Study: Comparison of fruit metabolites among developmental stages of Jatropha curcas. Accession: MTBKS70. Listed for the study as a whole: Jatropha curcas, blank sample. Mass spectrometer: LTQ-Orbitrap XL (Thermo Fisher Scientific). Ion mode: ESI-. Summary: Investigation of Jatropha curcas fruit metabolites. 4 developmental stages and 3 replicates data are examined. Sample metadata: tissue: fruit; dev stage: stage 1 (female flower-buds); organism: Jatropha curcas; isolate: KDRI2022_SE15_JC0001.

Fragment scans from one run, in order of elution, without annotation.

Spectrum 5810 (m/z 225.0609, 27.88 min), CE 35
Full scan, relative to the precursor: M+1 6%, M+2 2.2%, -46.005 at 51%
m/z 179.033(100) / 195.016(1) / 207.130(7).

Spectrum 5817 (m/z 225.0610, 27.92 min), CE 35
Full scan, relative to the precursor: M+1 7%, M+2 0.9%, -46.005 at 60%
m/z 179.014(100) / 207.240(4).

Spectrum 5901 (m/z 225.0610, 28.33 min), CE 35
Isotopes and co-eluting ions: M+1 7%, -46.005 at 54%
m/z 178.999(100) / 181.239(2) / 207.088(6).

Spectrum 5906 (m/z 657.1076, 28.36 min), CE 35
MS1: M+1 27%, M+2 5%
m/z 299.108(7) / 313.061(100) / 314.061(17) / 327.984(27) / 329.058(65) / 343.058(55) / 473.117(8) / 491.049(54) / 505.168(5) / 625.078(20).

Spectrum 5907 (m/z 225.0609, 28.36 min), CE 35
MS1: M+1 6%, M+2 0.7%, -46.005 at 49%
m/z 179.103(100) / 181.251(1) / 207.147(7).

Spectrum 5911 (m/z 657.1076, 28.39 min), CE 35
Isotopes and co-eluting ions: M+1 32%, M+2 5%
m/z 299.046(7) / 313.065(100) / 313.997(18) / 328.068(22) / 329.026(69) / 343.016(55) / 473.143(9) / 491.077(55) / 505.102(5) / 625.112(21).

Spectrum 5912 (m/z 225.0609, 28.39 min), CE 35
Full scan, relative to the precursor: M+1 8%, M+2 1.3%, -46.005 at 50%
m/z 179.053(100) / 181.167(1) / 207.207(5).

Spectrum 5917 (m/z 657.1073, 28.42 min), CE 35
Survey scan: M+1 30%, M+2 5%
m/z 299.109(7) / 313.098(100) / 314.081(18) / 328.146(25) / 329.086(63) / 342.997(54) / 473.142(8) / 491.060(54) / 505.117(4) / 624.982(19).

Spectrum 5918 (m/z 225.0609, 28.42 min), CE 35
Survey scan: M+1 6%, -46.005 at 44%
m/z 179.010(100) / 207.096(6).

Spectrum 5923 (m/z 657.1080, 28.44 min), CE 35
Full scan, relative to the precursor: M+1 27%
m/z 298.997(8) / 313.054(100) / 314.049(18) / 328.069(24) / 329.034(69) / 343.034(55) / 473.105(8) / 491.070(58) / 505.076(5) / 625.049(21).

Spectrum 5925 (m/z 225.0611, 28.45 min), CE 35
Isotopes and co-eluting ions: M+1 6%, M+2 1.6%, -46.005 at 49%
m/z 179.097(100) / 207.155(6).

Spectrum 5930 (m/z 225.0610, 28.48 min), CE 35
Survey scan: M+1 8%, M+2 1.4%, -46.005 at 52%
m/z 178.979(100) / 181.187(1) / 207.147(6).

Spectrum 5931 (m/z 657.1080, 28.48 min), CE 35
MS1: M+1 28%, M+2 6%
m/z 299.100(8) / 313.058(100) / 314.043(16) / 328.153(28) / 329.062(65) / 343.042(56) / 473.109(10) / 491.023(57) / 505.130(5) / 625.109(21).

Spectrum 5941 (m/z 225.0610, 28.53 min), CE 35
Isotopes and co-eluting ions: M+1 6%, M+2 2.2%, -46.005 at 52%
m/z 179.040(100) / 207.060(7).

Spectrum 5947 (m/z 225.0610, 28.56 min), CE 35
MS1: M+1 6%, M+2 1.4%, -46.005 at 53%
m/z 178.999(100) / 181.265(1) / 207.136(7).

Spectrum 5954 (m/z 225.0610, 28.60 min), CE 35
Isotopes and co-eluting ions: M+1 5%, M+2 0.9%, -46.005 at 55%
m/z 179.085(100) / 207.113(5).

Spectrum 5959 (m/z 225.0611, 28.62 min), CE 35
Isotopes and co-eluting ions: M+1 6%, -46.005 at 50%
m/z 178.982(100) / 207.158(5).

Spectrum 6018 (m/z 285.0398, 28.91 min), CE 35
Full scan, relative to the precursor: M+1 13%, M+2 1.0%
m/z 151.054(34) / 175.062(88) / 197.205(20) / 199.053(82) / 200.955(30) / 213.161(21) / 217.089(68) / 241.076(100) / 243.049(66) / 257.142(23).

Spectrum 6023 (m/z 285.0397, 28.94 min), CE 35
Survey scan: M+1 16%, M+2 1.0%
m/z 151.090(34) / 175.154(86) / 197.091(20) / 199.057(79) / 201.001(25) / 213.101(22) / 217.061(67) / 241.088(100) / 243.066(71) / 257.067(20).

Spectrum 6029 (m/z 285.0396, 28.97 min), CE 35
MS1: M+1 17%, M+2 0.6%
m/z 151.108(30) / 175.063(77) / 197.060(20) / 199.071(80) / 201.078(23) / 213.077(18) / 217.080(66) / 241.058(100) / 243.080(62) / 257.056(21).

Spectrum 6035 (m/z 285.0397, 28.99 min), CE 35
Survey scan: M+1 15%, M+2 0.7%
m/z 151.041(35) / 175.032(86) / 197.182(20) / 199.128(84) / 201.049(24) / 213.135(25) / 217.138(66) / 241.058(100) / 243.125(63) / 257.176(21).

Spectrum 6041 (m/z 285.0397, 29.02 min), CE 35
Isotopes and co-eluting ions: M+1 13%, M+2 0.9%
m/z 151.062(32) / 175.061(81) / 197.095(19) / 199.108(75) / 201.072(24) / 213.052(22) / 217.035(67) / 241.016(100) / 243.124(58) / 285.041(100).

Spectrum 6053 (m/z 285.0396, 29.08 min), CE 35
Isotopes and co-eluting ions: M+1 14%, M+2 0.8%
m/z 150.992(39) / 175.140(85) / 197.089(20) / 199.099(77) / 201.049(24) / 213.078(22) / 217.016(68) / 241.056(100) / 243.048(64) / 257.089(23).

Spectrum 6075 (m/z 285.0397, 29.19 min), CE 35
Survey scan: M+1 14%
m/z 151.066(35) / 175.025(90) / 198.220(21) / 199.102(70) / 201.091(24) / 213.138(20) / 217.103(77) / 241.027(100) / 243.166(54) / 257.171(21).

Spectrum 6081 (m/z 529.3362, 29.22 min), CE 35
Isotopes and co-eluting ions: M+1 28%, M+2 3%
m/z 151.121(24) / 271.294(92) / 297.304(65) / 367.032(10) / 441.275(10) / 467.218(18) / 485.141(28) / 493.381(18) / 510.441(15) / 511.325(100).

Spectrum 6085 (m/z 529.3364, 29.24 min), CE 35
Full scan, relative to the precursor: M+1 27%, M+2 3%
m/z 151.175(17) / 271.273(86) / 297.327(50) / 323.355(9) / 349.336(7) / 441.308(7) / 467.238(12) / 485.252(13) / 493.197(15) / 511.123(100).

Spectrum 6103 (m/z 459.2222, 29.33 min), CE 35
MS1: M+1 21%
m/z 142.003(13) / 142.878(27) / 161.104(6) / 305.338(4) / 315.096(53) / 356.245(17) / 356.898(100) / 396.109(8) / 396.862(77) / 414.809(15).

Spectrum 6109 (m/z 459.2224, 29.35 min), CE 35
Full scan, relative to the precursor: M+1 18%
m/z 142.985(24) / 315.040(43) / 355.975(19) / 356.837(100) / 396.408(25) / 397.042(48) / 413.006(3) / 414.151(2) / 415.008(12) / 441.466(2).

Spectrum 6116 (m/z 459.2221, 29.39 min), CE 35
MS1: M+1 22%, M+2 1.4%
m/z 142.905(22) / 315.060(45) / 355.982(5) / 356.736(100) / 396.151(21) / 396.879(85) / 415.132(19) / 427.076(3) / 441.342(4) / 445.043(5).

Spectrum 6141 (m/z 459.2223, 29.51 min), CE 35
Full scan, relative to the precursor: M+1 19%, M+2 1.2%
m/z 143.055(11) / 315.214(34) / 356.718(100) / 382.962(5) / 387.318(8) / 396.216(9) / 396.884(58) / 413.128(4) / 415.070(20) / 441.327(7).

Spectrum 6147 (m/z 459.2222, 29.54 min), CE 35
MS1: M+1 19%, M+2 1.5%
m/z 143.009(28) / 314.972(49) / 356.331(25) / 357.031(100) / 387.043(9) / 396.374(18) / 396.979(48) / 401.299(5) / 415.003(24) / 437.258(4).

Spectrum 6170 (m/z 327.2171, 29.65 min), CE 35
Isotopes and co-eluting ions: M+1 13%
m/z 171.133(70) / 209.172(13) / 211.169(48) / 221.218(15) / 229.161(100) / 239.213(16) / 247.240(9) / 273.259(9) / 291.294(82) / 309.205(35).

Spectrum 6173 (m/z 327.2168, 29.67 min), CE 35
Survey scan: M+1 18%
m/z 171.170(76) / 209.243(15) / 211.159(47) / 221.187(17) / 229.114(100) / 239.117(16) / 247.229(9) / 273.266(9) / 291.258(83) / 309.209(32).

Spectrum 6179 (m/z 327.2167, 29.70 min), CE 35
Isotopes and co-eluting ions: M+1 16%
m/z 171.080(92) / 201.153(10) / 209.200(12) / 211.165(46) / 221.170(17) / 229.128(100) / 239.158(18) / 273.203(10) / 291.178(83) / 309.254(29).

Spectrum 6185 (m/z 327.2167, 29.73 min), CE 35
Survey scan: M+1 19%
m/z 171.129(100) / 201.177(13) / 209.178(10) / 211.096(38) / 221.132(14) / 229.157(74) / 239.146(14) / 273.298(7) / 291.185(66) / 309.275(29).

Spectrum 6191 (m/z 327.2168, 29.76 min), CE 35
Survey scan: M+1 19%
m/z 171.124(100) / 201.143(12) / 211.094(26) / 221.149(11) / 229.128(60) / 239.197(13) / 247.270(6) / 273.202(6) / 291.199(49) / 309.187(20).

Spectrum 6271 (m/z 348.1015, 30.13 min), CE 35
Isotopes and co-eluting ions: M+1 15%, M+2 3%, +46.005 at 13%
m/z 207.110(100) / 304.030(86).

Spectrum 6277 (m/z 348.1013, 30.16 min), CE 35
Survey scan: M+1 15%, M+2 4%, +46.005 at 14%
m/z 207.117(100) / 304.088(89).

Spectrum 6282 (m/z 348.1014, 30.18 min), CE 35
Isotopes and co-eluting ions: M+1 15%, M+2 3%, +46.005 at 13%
m/z 207.173(100) / 270.080(1) / 304.094(81).

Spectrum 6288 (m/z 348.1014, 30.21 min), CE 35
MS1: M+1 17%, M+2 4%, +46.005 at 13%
m/z 207.063(100) / 304.078(83).

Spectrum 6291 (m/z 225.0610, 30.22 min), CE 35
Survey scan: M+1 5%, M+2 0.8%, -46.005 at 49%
m/z 99.064(1) / 163.161(5) / 165.042(1) / 179.088(98) / 181.165(16) / 207.060(100).

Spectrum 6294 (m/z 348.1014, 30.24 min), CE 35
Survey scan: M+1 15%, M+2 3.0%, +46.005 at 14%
m/z 207.079(100) / 304.141(79).

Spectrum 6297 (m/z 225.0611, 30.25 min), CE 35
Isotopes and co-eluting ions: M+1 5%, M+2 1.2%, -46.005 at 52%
m/z 99.085(2) / 160.889(1) / 163.015(5) / 179.100(100) / 181.134(14) / 207.124(68).

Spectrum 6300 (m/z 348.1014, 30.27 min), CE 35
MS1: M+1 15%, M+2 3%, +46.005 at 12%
m/z 207.015(100) / 270.167(1) / 304.058(79).

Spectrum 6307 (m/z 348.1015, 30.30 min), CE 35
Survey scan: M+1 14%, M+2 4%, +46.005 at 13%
m/z 207.064(100) / 304.072(79).

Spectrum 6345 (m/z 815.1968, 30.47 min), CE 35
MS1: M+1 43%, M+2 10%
m/z 305.020(50) / 333.316(28) / 595.219(38) / 663.045(34) / 695.236(31) / 725.353(88) / 768.876(75) / 770.913(100) / 797.316(78).

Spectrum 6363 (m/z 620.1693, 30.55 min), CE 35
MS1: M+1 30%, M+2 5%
m/z 271.040(19) / 452.040(6) / 465.092(71) / 473.831(6) / 589.393(10) / 598.733(7) / 602.074(7) / 606.171(14) / 611.004(100) / 611.706(11).

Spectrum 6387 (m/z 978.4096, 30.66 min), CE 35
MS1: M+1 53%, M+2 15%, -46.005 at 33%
m/z 365.965(36) / 854.292(23) / 860.566(26) / 915.564(18) / 931.584(47) / 943.230(23) / 947.054(100) / 960.133(54).

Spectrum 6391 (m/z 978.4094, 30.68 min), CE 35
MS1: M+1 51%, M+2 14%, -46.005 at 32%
m/z 283.205(56) / 738.997(33) / 795.677(28) / 873.593(37) / 942.928(100) / 960.258(53).

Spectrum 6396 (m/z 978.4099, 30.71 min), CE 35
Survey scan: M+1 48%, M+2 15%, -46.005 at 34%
m/z 863.746(96) / 916.628(61) / 929.435(39) / 943.395(97) / 960.222(100).

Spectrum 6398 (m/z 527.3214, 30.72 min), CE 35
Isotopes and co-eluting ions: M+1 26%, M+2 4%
m/z 151.027(42) / 177.087(12) / 251.234(35) / 269.266(42) / 277.110(5) / 295.259(82) / 465.043(43) / 483.210(8) / 491.272(8) / 509.217(100).

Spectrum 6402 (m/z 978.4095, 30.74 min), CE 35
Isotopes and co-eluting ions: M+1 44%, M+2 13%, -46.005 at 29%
m/z 465.339(69) / 488.194(59) / 564.026(52) / 620.641(45) / 943.386(100) / 959.692(76).

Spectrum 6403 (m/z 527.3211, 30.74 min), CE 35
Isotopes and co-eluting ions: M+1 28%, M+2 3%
m/z 151.029(62) / 251.258(51) / 269.214(53) / 295.213(100) / 312.813(10) / 447.265(11) / 465.134(44) / 483.191(21) / 508.659(15) / 509.357(81).

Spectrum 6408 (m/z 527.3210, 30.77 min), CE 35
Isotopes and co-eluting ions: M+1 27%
m/z 151.087(46) / 251.219(42) / 269.320(53) / 295.236(100) / 321.387(8) / 464.688(10) / 465.312(31) / 483.173(9) / 508.691(11) / 509.366(83).

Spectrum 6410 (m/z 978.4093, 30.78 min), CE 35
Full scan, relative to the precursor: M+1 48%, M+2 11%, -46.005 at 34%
m/z 434.409(65) / 567.819(16) / 579.168(23) / 636.389(38) / 673.353(42) / 687.613(22) / 943.180(43) / 944.245(18) / 960.205(100).

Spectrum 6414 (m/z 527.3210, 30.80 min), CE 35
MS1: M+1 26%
m/z 151.130(37) / 177.181(8) / 251.248(34) / 269.289(42) / 295.264(78) / 321.236(8) / 465.232(30) / 483.106(14) / 491.312(9) / 509.259(100).

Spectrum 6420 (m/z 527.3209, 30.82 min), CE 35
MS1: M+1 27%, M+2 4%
m/z 151.106(53) / 177.143(10) / 251.282(39) / 269.331(53) / 295.204(91) / 312.843(8) / 439.045(8) / 465.159(32) / 483.133(20) / 509.339(100).

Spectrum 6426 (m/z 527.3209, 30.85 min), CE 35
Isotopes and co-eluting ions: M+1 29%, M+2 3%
m/z 151.122(44) / 177.122(8) / 251.286(36) / 269.310(46) / 295.214(86) / 311.182(7) / 447.347(8) / 465.231(42) / 483.283(8) / 509.290(100).

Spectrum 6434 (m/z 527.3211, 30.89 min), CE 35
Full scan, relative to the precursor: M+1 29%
m/z 151.100(49) / 251.252(30) / 269.302(44) / 295.322(83) / 447.145(9) / 465.203(43) / 483.195(18) / 491.489(10) / 508.656(20) / 509.366(100).

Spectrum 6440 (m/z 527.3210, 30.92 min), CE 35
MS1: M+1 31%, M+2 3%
m/z 151.102(41) / 269.277(50) / 295.306(100) / 439.279(10) / 465.391(22) / 483.137(27) / 491.325(9) / 495.154(10) / 508.769(21) / 509.397(87).

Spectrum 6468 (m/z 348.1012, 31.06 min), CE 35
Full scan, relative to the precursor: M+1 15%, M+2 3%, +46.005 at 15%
m/z 207.050(100) / 304.113(84).

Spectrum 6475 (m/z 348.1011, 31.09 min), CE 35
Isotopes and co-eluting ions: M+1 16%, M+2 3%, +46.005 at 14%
m/z 207.055(100) / 304.083(81).

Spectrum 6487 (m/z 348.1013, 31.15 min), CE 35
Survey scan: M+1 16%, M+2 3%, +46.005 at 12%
m/z 207.041(100) / 270.070(1) / 304.120(82).

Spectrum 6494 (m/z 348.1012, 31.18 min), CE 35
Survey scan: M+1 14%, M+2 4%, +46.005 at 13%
m/z 207.065(100) / 304.020(80).

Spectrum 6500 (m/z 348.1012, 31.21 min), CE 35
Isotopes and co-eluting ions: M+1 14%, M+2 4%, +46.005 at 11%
m/z 207.045(100) / 304.042(87).

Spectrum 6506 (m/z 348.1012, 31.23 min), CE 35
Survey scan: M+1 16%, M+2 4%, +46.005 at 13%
m/z 207.055(100) / 304.088(83).

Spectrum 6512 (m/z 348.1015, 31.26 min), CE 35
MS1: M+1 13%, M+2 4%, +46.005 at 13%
m/z 207.142(100) / 270.067(1) / 304.024(85).

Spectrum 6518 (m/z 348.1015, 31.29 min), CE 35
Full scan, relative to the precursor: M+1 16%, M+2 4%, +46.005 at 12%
m/z 207.080(100) / 304.076(89).

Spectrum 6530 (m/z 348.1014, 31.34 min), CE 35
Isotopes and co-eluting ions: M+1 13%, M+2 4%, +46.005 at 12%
m/z 207.001(100) / 304.050(81).

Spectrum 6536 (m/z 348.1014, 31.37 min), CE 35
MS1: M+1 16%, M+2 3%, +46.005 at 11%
m/z 207.027(100) / 304.027(79).

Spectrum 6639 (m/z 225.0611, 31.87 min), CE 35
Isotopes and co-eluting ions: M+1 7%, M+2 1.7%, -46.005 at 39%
m/z 179.144(100) / 207.156(8).

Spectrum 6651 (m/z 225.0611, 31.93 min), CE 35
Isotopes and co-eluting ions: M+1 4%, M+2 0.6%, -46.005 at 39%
m/z 179.018(100) / 181.170(1) / 207.130(9).

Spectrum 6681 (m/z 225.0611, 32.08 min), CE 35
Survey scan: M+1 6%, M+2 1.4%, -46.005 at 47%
m/z 179.046(100) / 181.290(1) / 207.147(10).

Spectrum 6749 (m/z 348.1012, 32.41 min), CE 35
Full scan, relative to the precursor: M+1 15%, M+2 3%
m/z 207.093(100) / 304.066(79).

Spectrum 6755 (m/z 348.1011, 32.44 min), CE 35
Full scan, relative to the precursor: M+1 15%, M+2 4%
m/z 207.080(100) / 304.035(87).

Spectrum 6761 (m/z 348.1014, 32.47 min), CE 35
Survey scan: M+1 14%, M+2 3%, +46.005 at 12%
m/z 207.066(100) / 303.998(85).

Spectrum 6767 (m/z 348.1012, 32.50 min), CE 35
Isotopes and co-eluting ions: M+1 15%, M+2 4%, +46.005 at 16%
m/z 207.048(100) / 304.023(87).

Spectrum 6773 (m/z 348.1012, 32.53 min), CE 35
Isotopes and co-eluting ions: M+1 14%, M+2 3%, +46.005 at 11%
m/z 207.053(100) / 270.035(1) / 304.036(83).

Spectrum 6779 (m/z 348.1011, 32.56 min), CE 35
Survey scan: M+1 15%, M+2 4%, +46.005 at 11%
m/z 207.059(100) / 304.046(81).

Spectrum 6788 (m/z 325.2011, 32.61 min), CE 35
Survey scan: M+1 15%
m/z 171.169(1) / 209.174(3) / 289.265(3) / 307.187(100).

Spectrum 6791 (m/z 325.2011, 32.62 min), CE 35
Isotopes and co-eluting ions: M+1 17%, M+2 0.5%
m/z 171.204(2) / 209.268(3) / 289.366(2) / 307.183(100).

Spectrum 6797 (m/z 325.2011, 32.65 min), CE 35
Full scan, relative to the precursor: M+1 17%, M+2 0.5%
m/z 171.245(2) / 209.193(3) / 289.318(2) / 307.198(100).

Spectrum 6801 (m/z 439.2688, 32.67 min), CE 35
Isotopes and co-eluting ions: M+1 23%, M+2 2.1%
m/z 125.068(20) / 160.975(6) / 218.958(21) / 251.300(13) / 295.240(9) / 319.214(6) / 335.345(6) / 377.270(100) / 395.149(6) / 421.312(27).

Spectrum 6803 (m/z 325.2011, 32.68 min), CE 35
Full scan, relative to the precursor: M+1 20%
m/z 171.246(2) / 209.244(3) / 289.320(2) / 307.178(100).

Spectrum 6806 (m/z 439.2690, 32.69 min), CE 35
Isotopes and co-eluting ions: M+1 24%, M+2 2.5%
m/z 125.101(16) / 218.985(8) / 251.228(7) / 269.293(7) / 295.279(7) / 319.339(7) / 337.298(6) / 377.290(100) / 403.394(5) / 421.240(23).

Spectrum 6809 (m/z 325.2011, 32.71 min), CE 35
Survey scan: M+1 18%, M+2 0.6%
m/z 171.265(2) / 209.303(3) / 289.268(3) / 307.170(100).

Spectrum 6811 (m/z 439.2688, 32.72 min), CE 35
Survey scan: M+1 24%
m/z 125.062(28) / 219.090(13) / 269.261(7) / 295.196(7) / 335.263(8) / 337.182(7) / 359.327(5) / 377.269(100) / 395.248(6) / 421.294(35).

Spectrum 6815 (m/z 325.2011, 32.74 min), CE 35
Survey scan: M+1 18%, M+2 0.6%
m/z 171.159(2) / 209.267(3) / 289.204(3) / 307.216(100).

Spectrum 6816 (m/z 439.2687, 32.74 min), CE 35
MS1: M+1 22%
m/z 125.054(24) / 218.948(13) / 269.285(7) / 295.312(10) / 319.319(6) / 337.315(8) / 351.290(6) / 377.228(100) / 395.222(5) / 421.303(26).

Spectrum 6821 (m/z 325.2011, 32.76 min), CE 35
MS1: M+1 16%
m/z 171.248(2) / 209.196(3) / 289.239(3) / 307.152(100).

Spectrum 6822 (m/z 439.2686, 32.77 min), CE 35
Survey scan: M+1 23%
m/z 125.105(19) / 219.023(12) / 251.229(8) / 269.234(10) / 295.299(8) / 335.268(5) / 337.350(7) / 377.233(100) / 395.336(6) / 421.193(30).

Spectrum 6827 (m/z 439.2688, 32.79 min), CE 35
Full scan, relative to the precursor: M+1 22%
m/z 125.057(20) / 218.987(14) / 251.222(9) / 269.223(10) / 295.307(9) / 319.338(7) / 337.311(6) / 377.286(100) / 395.305(7) / 421.301(30).

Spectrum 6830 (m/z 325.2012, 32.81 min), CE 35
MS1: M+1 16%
m/z 171.206(2) / 209.106(3) / 237.084(1) / 289.270(5) / 307.152(100).

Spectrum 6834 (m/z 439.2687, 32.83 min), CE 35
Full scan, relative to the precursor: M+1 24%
m/z 125.086(18) / 219.045(18) / 251.253(7) / 269.311(7) / 295.159(7) / 337.298(6) / 351.372(6) / 377.264(100) / 420.744(9) / 421.384(18).

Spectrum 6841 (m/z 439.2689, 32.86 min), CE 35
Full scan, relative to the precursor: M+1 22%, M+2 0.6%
m/z 125.025(20) / 161.058(6) / 218.979(30) / 251.181(11) / 269.270(6) / 295.261(7) / 337.301(5) / 377.261(100) / 420.413(8) / 421.270(18).

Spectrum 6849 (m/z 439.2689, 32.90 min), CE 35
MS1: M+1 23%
m/z 125.103(24) / 160.947(17) / 218.862(90) / 251.297(12) / 269.258(8) / 287.146(9) / 295.208(6) / 377.321(100) / 395.090(9) / 421.236(37).

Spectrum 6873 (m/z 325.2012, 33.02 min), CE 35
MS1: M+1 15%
m/z 169.206(6) / 193.214(7) / 197.170(44) / 211.163(37) / 235.147(23) / 237.231(24) / 249.231(19) / 267.230(8) / 289.243(41) / 307.228(100).

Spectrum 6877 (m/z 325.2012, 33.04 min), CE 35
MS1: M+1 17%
m/z 193.142(9) / 197.207(54) / 211.108(37) / 231.157(7) / 235.127(25) / 237.231(24) / 249.203(20) / 267.305(7) / 289.201(42) / 307.160(100).

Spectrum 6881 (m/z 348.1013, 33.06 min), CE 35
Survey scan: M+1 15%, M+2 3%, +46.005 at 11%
m/z 207.157(100) / 270.206(1) / 304.062(79).

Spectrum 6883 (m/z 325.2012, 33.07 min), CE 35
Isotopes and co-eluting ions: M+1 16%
m/z 193.173(8) / 197.166(66) / 211.146(42) / 231.278(9) / 235.163(27) / 237.223(27) / 249.137(26) / 267.229(10) / 289.268(46) / 307.221(100).

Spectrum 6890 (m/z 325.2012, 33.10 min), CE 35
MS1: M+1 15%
m/z 183.193(10) / 197.127(68) / 211.218(43) / 231.244(10) / 235.203(37) / 237.161(29) / 249.243(22) / 267.253(11) / 289.242(52) / 307.136(100).

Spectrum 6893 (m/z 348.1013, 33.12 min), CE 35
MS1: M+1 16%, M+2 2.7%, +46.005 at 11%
m/z 207.074(100) / 304.057(91).

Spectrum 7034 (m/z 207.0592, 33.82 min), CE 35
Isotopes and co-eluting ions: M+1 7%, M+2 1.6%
m/z 71.963(1) / 74.062(40) / 84.038(2) / 134.104(5) / 161.099(11) / 163.143(2) / 163.962(2) / 173.093(100) / 189.087(11).

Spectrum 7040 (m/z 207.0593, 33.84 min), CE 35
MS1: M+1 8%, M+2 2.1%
m/z 73.975(45) / 84.017(3) / 134.170(3) / 159.182(2) / 161.067(10) / 163.093(4) / 163.895(2) / 173.135(100) / 179.139(1) / 189.110(11).

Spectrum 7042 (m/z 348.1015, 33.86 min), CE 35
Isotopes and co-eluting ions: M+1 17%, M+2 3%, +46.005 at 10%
m/z 207.072(100) / 304.060(82).

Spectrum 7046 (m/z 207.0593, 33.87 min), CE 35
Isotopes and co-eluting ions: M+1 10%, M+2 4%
m/z 71.981(4) / 74.008(46) / 84.042(2) / 161.102(14) / 163.064(3) / 173.055(100) / 180.125(1) / 189.115(11).

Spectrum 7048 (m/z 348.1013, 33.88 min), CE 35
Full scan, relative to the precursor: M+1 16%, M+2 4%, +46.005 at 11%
m/z 207.066(100) / 304.069(93).

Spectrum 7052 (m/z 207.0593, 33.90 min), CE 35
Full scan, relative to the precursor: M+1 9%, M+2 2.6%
m/z 72.046(1) / 74.015(40) / 84.060(3) / 134.096(3) / 161.101(11) / 163.083(3) / 173.059(100) / 189.091(9).

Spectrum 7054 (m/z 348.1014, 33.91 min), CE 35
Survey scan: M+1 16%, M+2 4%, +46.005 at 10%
m/z 207.140(100) / 304.029(78).

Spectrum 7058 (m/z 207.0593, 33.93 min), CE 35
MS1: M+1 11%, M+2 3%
m/z 73.985(36) / 84.067(2) / 161.110(8) / 163.168(3) / 173.186(100) / 179.095(2) / 189.094(6).

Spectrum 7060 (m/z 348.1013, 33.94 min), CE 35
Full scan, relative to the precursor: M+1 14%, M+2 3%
m/z 207.063(100) / 304.039(84).

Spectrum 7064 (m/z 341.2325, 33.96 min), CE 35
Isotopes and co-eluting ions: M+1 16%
m/z 125.148(6) / 171.178(14) / 193.206(27) / 211.128(35) / 225.163(69) / 243.233(100) / 253.149(11) / 291.273(32) / 305.261(7) / 323.277(10).

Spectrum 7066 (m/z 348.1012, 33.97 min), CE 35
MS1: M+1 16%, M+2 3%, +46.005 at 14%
m/z 207.064(100) / 304.073(83).

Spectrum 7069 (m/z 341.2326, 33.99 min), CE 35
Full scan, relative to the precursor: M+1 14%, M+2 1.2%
m/z 171.168(14) / 193.201(28) / 211.222(43) / 225.264(69) / 243.215(100) / 253.185(11) / 291.208(37) / 305.276(9) / 309.240(7) / 323.234(11).

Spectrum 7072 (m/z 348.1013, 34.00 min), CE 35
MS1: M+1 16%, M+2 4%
m/z 207.052(100) / 270.165(1) / 304.021(89).

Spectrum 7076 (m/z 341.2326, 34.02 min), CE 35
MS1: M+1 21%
m/z 125.137(8) / 193.216(27) / 211.168(34) / 221.144(7) / 225.119(73) / 243.149(100) / 253.189(11) / 291.203(36) / 305.278(12) / 323.218(12).

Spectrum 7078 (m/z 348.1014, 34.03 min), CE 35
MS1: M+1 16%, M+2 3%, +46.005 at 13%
m/z 207.084(100) / 304.047(81).

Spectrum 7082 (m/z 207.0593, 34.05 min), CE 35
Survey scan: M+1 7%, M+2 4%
m/z 74.040(36) / 84.032(3) / 134.110(4) / 161.095(8) / 163.096(5) / 164.187(1) / 173.118(100) / 189.100(6).
